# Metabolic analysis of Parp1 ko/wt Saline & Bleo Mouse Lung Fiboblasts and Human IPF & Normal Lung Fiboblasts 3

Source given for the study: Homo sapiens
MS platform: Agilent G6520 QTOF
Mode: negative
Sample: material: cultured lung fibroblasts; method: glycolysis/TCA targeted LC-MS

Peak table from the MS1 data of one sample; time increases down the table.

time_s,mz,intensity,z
1549,299.002,6.2e2,-
1549,174.057,5.5e2,-
1549,262.058,5.2e2,-
1550,281.247,5.2e2,-
1552,209.065,6.0e2,-
1554,263.053,9.5e2,-
1554,332.915,7.1e2,-
1554,314.903,5.2e2,-
1554,366.882,5.0e2,-
1555,364.886,8.7e2,-
1556,116.969,6.4e2,-
1556,255.819,6.3e2,-
1556,227.199,5.8e2,-
1557,253.022,7.0e2,-
1558,171.135,6.7e2,-
1558,143.104,5.4e2,-
1558,866.006,5.0e2,-
1559,470.254,5.9e2,-
1559,121.033,5.6e2,-
1560,257.816,6.0e2,-
1560,173.079,5.7e2,-
1560,135.894,5.6e2,-
1560,212.928,5.0e2,-
1561,272.883,9.6e2,-
1561,255.823,5.6e2,-
1562,285.050,5.9e2,-
1563,211.929,7.2e2,-
1563,195.810,5.7e2,-
1563,281.244,5.2e2,-
1564,195.905,5.0e2,-
1565,336.901,9.8e2,-
1565,197.043,9.7e2,-
1566,195.031,6.3e2,-
1568,162.838,5.3e2,-
1569,325.017,8.3e2,-
1569,94.980,5.7e2,-
1570,171.137,6.4e2,-
1572,306.075,5.5e2,-
1574,256.237,1.1e3,-
1574,197.039,8.7e2,-
1574,263.052,6.3e2,-
1574,709.934,5.0e2,-
1576,186.974,6.1e2,-
1576,257.923,5.7e2,-
1576,271.084,5.1e2,-
1577,311.908,6.9e2,-
1577,121.028,5.6e2,-
1579,1176.241,9.1e2,1
1579,487.294,5.3e2,-
1581,274.052,5.5e2,-
1581,211.059,4.9e2,-
1582,209.068,8.5e2,-
1584,423.093,5.0e2,-
1585,263.054,9.1e2,-
1585,208.072,7.7e2,-
1585,253.018,5.9e2,-
1585,195.033,5.4e2,-
1585,989.011,5.3e2,-
1586,330.916,1.0e3,-
1586,285.047,6.8e2,-
1586,1080.005,6.7e2,-
1586,116.928,5.5e2,-
1587,262.058,7.2e2,-
1587,214.913,5.2e2,-
1588,173.076,8.0e2,-
1588,299.003,7.1e2,-
1589,121.031,7.1e2,-
1591,186.971,5.0e2,-
1592,212.928,5.5e2,-
1595,255.820,1.0e3,-
1595,177.041,7.4e2,-
1595,325.012,6.3e2,-
1595,978.980,5.2e2,-
1596,116.971,1.0e3,-
1596,94.980,5.0e2,-
1597,160.841,8.1e2,-
1597,1032.007,4.9e2,-
1599,958.236,7.8e2,-
1600,281.250,5.1e2,-
1601,364.887,7.3e2,-
1602,325.016,6.4e2,-
1602,287.906,5.5e2,-
1602,174.056,5.1e2,-
1603,177.038,8.6e2,-
1603,297.820,4.9e2,-
1604,513.300,6.3e2,-
1604,982.414,6.2e2,-
1604,293.890,5.6e2,-
1604,529.287,5.4e2,-
1604,137.934,5.2e2,-
1605,248.044,9.9e2,-
1605,186.971,7.4e2,-
1605,274.049,6.3e2,-
1606,986.662,5.9e2,-
1608,489.274,9.6e2,-
1608,1010.020,8.8e2,-
1608,866.004,7.2e2,-
1608,262.065,5.4e2,-
1609,285.048,7.5e2,-
1609,259.815,7.2e2,-
1609,1080.017,6.6e2,-
1609,294.887,5.3e2,-
1610,581.958,1.0e3,-
1610,728.994,8.3e2,-
1610,305.025,7.5e2,-
1610,663.351,6.0e2,-
1610,287.912,5.3e2,-
1610,195.034,5.2e2,-
1611,223.023,5.8e2,-
1611,196.903,5.2e2,-
1611,444.239,5.1e2,-
1612,661.366,8.6e2,-
1612,227.203,6.8e2,-
1613,489.285,7.6e2,-
1616,978.969,5.9e2,-
1616,811.418,5.3e2,-
1617,515.284,9.8e2,-
1617,882.023,7.2e2,-
1617,1008.001,7.0e2,-
1617,497.286,6.3e2,-
1617,444.232,6.0e2,-
1618,263.051,9.7e2,-
1618,503.273,9.4e2,-
1618,132.997,5.0e2,-
1619,809.437,7.4e2,-
1619,171.134,6.8e2,-
1619,221.839,6.3e2,-
1619,225.076,5.7e2,-
1620,635.354,8.5e2,-
1620,339.037,5.8e2,-
1621,517.270,6.1e2,-
1621,287.906,5.1e2,-
1622,330.918,5.5e2,-
1622,309.172,5.0e2,-
1623,219.844,9.8e2,-
1623,501.263,8.2e2,-
1623,233.922,7.3e2,-
1623,130.089,5.9e2,-
1623,199.169,5.6e2,-
1623,636.357,4.9e2,-
1624,472.247,7.1e2,-
1624,174.058,7.0e2,-
1624,299.005,6.6e2,-
1624,607.381,5.8e2,-
1624,250.039,5.7e2,-
1625,209.068,8.2e2,-
1625,665.330,5.0e2,-
1625,709.935,5.0e2,-
1625,286.102,5.0e2,-
1626,284.268,1.0e3,-
1626,982.306,7.6e2,-
1626,151.052,5.9e2,-
1626,988.999,5.4e2,-
1626,225.082,5.2e2,-
1627,661.372,1.0e3,-
1627,262.067,5.8e2,-
1627,68.996,5.4e2,-
1627,581.366,5.0e2,-
1628,423.094,7.1e2,-
1628,488.280,6.8e2,-
1628,221.842,5.8e2,-
1629,513.298,1.0e3,-
1629,115.076,9.7e2,-
1629,515.285,7.9e2,-
1629,121.032,7.0e2,-
1629,192.068,6.7e2,-
1629,679.368,4.9e2,-
1630,461.292,7.1e2,-
1631,351.218,9.1e2,-
1631,339.033,6.8e2,-
1631,472.246,5.6e2,-
1632,186.973,8.3e2,-
1632,933.982,5.5e2,-
1633,1050.049,1.1e3,-
1633,115.075,1.0e3,-
1633,199.169,9.6e2,-
1633,351.223,8.9e2,-
1633,152.932,7.9e2,-
1633,187.097,5.6e2,-
1633,449.289,5.6e2,-
1634,271.226,9.5e2,-
1634,249.159,8.9e2,-
1634,85.027,8.5e2,-
1634,297.240,6.2e2,-
1634,132.995,5.8e2,-
1635,269.242,1.1e3,-
1635,176.982,7.6e2,-
1635,116.072,5.4e2,-
1637,257.819,1.0e3,-
1637,489.281,9.9e2,-
1637,271.155,8.9e2,-
1637,444.239,6.8e2,-
1637,221.841,5.1e2,-
1638,437.269,6.5e2,-
1638,581.367,5.7e2,-
1638,309.174,5.5e2,-
1638,211.063,5.3e2,-
1639,984.009,1.1e3,-
1639,177.042,9.6e2,-
1639,345.086,7.5e2,-
